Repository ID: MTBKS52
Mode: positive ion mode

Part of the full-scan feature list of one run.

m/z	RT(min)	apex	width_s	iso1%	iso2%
599.147	3.40	8.9e1	4	-	-
787.212	3.46	1.0e2	4	-	-
611.138	3.51	1.5e2	4	-	-
457.099	3.54	9.3e1	5	-	-
347.120	3.55	2.1e2	2	-	-
438.177	3.57	3.2e2	3	-	-
582.136	3.60	3.5e3	4	32	-
1161.257	3.60	6.5e2	3	55	22
563.120	3.60	2.6e2	3	-	-
580.124	3.60	2.2e2	4	-	-
1741.380	3.60	1.9e2	3	99	-
608.082	3.60	9.7e1	4	34	-
1214.172	3.60	9.4e1	3	109	-
613.122	3.61	1.6e2	6	-	-
579.114	3.62	1.3e2	5	-	-
438.177	3.64	2.4e2	3	-	-
177.048	3.64	1.6e2	4	-	-
449.090	3.66	1.5e2	3	-	-
467.106	3.66	1.5e2	5	-	-
401.147	3.71	1.2e2	3	-	-
408.167	3.77	2.1e2	4	-	-
595.149	3.78	3.8e2	4	-	-
579.113	3.81	1.1e2	5	-	-
1741.393	3.81	1.0e2	2	-	-
1742.374	3.81	9.4e1	2	-	-
579.121	3.81	1.2e2	6	-	-
727.185	3.83	1.7e2	3	-	-
406.153	3.84	9.5e1	7	-	-
408.168	3.85	2.2e2	3	-	-
582.135	3.86	3.1e3	6	33	8
1161.257	3.86	4.1e2	3	57	-
563.121	3.86	2.4e2	3	29	-
580.125	3.86	2.1e2	6	-	-
613.123	3.86	1.7e2	6	-	-
1741.379	3.86	1.3e2	3	-	-
245.179	3.86	1.7e2	4	-	-
1145.267	3.87	3.0e2	3	58	24
1709.390	3.88	1.3e2	3	-	-
566.138	3.89	3.4e3	3	32	7
547.125	3.89	3.2e2	4	24	-
1129.270	3.89	1.9e2	3	-	-
587.120	3.89	8.7e1	4	-	-
233.077	3.90	9.4e1	3	-	-
612.146	3.92	4.9e3	4	35	-
449.093	3.92	4.4e2	4	-	-
1221.280	3.92	3.6e2	3	56	25
664.058	3.92	1.7e2	6	-	-
613.909	3.92	1.2e2	3	-	-
1832.427	3.92	1.2e2	2	-	-
209.144	3.92	9.2e1	3	-	-
610.130	3.93	2.8e2	3	-	-
643.128	3.93	2.1e2	3	-	-
609.127	3.93	1.6e2	2	-	-
1274.194	3.93	1.2e2	3	104	-
665.060	3.94	1.4e2	4	32	-
633.128	3.94	1.1e2	4	-	-
515.117	3.95	1.7e2	4	-	-
757.199	3.97	1.1e2	4	32	-
595.146	4.00	6.7e2	3	33	-
337.045	4.01	3.0e2	5	22	-
652.785	4.03	1.9e2	3	56	-
587.121	4.05	1.0e2	3	-	-
566.139	4.06	2.7e3	4	31	-
245.177	4.06	2.5e2	3	20	-
547.124	4.07	2.2e2	4	-	-
340.059	4.08	1.2e3	3	-	-
727.182	4.08	2.7e2	4	42	-
341.073	4.08	3.2e2	4	-	-
730.028	4.08	2.6e2	4	62	-
1068.078	4.08	1.8e2	3	95	-
1407.147	4.08	1.5e2	2	49	-
339.596	4.08	1.1e2	2	-	-
437.976	4.09	1.3e2	4	-	-
787.205	4.09	9.0e1	4	-	-
434.011	4.09	8.4e1	3	-	-
450.097	4.12	9.2e2	4	29	-
448.088	4.12	1.3e2	2	-	-
431.088	4.12	9.5e1	3	-	-
618.050	4.14	8.6e1	5	55	-
1129.269	4.15	2.3e2	4	66	-
565.107	4.16	6.6e3	2	-	-
566.139	4.16	4.0e3	4	34	6
547.127	4.16	4.9e2	4	-	-
1693.399	4.16	1.9e2	3	90	49
587.120	4.16	1.4e2	5	-	-
1182.181	4.16	1.2e2	3	-	-
1151.249	4.16	1.0e2	3	-	-
237.181	4.25	1.0e2	2	-	-
596.150	4.29	5.1e3	4	35	8
433.101	4.29	5.6e2	3	27	-
1242.202	4.29	1.8e2	4	98	-
617.123	4.29	1.4e2	5	-	-
1211.274	4.29	1.1e2	2	50	-
598.560	4.29	9.9e1	4	-	-
648.057	4.30	2.1e2	4	-	-
617.134	4.30	1.4e2	5	-	-
552.298	4.30	9.3e1	2	-	-
481.207	4.33	2.7e2	4	27	-
779.153	4.38	9.7e1	3	-	-
758.177	4.39	3.5e3	3	34	-
565.138	4.39	3.3e2	3	31	-
179.065	4.39	1.2e2	3	19	-
756.167	4.39	8.9e1	2	-	-
788.188	4.41	3.4e3	4	33	10
463.104	4.41	2.0e2	4	27	-
1573.369	4.41	9.0e1	3	115	-
629.170	4.41	8.6e1	3	-	-
625.129	4.42	8.3e3	2	-	-
626.163	4.42	4.2e3	3	33	-
482.223	4.42	7.6e2	3	29	-
1411.337	4.42	1.3e2	4	-	-
647.142	4.42	1.2e2	4	38	-
628.451	4.42	9.1e1	3	-	-
819.173	4.43	1.2e2	6	-	-
678.070	4.43	1.2e2	3	-	-
679.075	4.43	9.0e1	3	-	-
480.206	4.46	9.2e2	3	32	-
579.154	4.48	1.1e2	8	-	-
496.201	4.49	8.5e1	4	-	-
482.223	4.50	5.9e2	3	-	-
483.233	4.50	1.4e2	4	-	-
737.060	4.50	8.7e1	5	-	-
801.197	4.52	1.1e2	3	48	-
683.123	4.52	1.8e3	3	33	-
653.118	4.52	1.8e2	3	-	-
715.111	4.52	9.7e1	3	-	-
279.166	4.54	1.4e2	4	-	-
433.099	4.56	9.2e2	3	26	-
347.157	4.63	1.9e2	4	17	-
339.060	4.64	6.0e2	4	-	-
503.175	4.65	9.7e2	4	33	-
311.119	4.65	2.9e2	4	-	-
341.128	4.65	2.5e2	3	-	-
538.210	4.65	1.7e2	3	-	-
669.143	4.65	1.5e2	4	39	-
757.176	4.66	6.3e2	3	39	-
593.131	4.66	2.3e2	3	-	-
520.179	4.66	1.2e2	3	-	-
543.165	4.66	1.2e2	3	-	-
358.131	4.66	9.5e1	4	-	-
787.185	4.68	2.8e2	3	-	-
147.038	4.68	1.5e2	3	-	-
595.146	4.69	1.4e2	5	-	-
463.109	4.72	6.3e2	3	28	-
449.094	4.74	7.1e2	3	27	7
339.065	4.74	2.5e2	4	-	-
655.168	4.75	8.8e1	4	-	-
158.957	4.76	8.9e1	30	-	-
321.051	4.77	2.9e2	4	-	-
479.105	4.77	9.9e1	3	-	-
158.957	4.81	9.2e1	18	-	-
207.058	4.82	1.1e2	3	-	-
823.187	4.84	9.9e1	3	-	-
802.205	4.85	4.4e3	4	32	8
177.049	4.85	9.1e1	5	-	-
855.119	4.85	9.0e1	3	-	-
741.178	4.86	6.0e3	3	37	11
1571.381	4.86	9.4e1	3	76	-
493.118	4.87	8.9e2	3	26	7
331.070	4.87	8.3e2	3	22	-
771.162	4.88	1.1e4	2	-	-
772.191	4.88	6.2e3	4	32	9
1541.375	4.88	1.2e2	4	104	48
793.169	4.89	1.5e2	4	49	-
385.118	4.90	1.8e2	3	28	-
655.167	4.91	6.9e2	3	33	10
347.067	4.91	1.6e2	4	-	-
509.115	4.91	1.1e2	3	-	-
207.059	4.94	9.2e1	3	-	-
515.139	4.95	3.0e2	4	30	-
579.160	4.96	8.4e1	7	-	-
671.171	5.00	1.6e2	4	35	-
595.150	5.00	1.4e2	15	-	-
639.171	5.03	2.6e3	4	33	10
655.167	5.06	1.2e2	3	-	-
609.163	5.07	2.2e2	3	31	-
577.136	5.10	9.3e2	4	33	8
578.137	5.10	2.7e2	5	27	-
447.174	5.11	2.1e2	4	-	-
317.019	5.12	1.5e2	4	-	-
741.181	5.12	7.9e2	4	48	11
625.159	5.12	5.3e2	3	32	-
317.024	5.12	1.7e2	5	-	-
787.191	5.13	1.0e2	4	-	-
801.199	5.15	2.4e2	5	49	-
771.191	5.16	7.9e2	4	42	17
639.179	5.17	1.2e2	4	-	-
354.077	5.23	1.5e2	7	-	-
353.076	5.23	6.5e2	7	23	-
859.167	5.26	9.1e2	3	40	12
331.073	5.29	1.4e2	4	21	-
493.099	5.29	4.6e3	3	-	-
494.113	5.29	2.2e3	4	-	-
985.234	5.29	2.1e3	4	49	18
495.128	5.29	6.6e2	4	-	-
492.112	5.30	1.4e2	5	-	-
1038.143	5.30	1.3e2	3	80	-
829.154	5.30	1.3e2	5	44	-
214.174	5.32	2.5e2	4	-	-
463.110	5.33	5.8e2	4	25	6
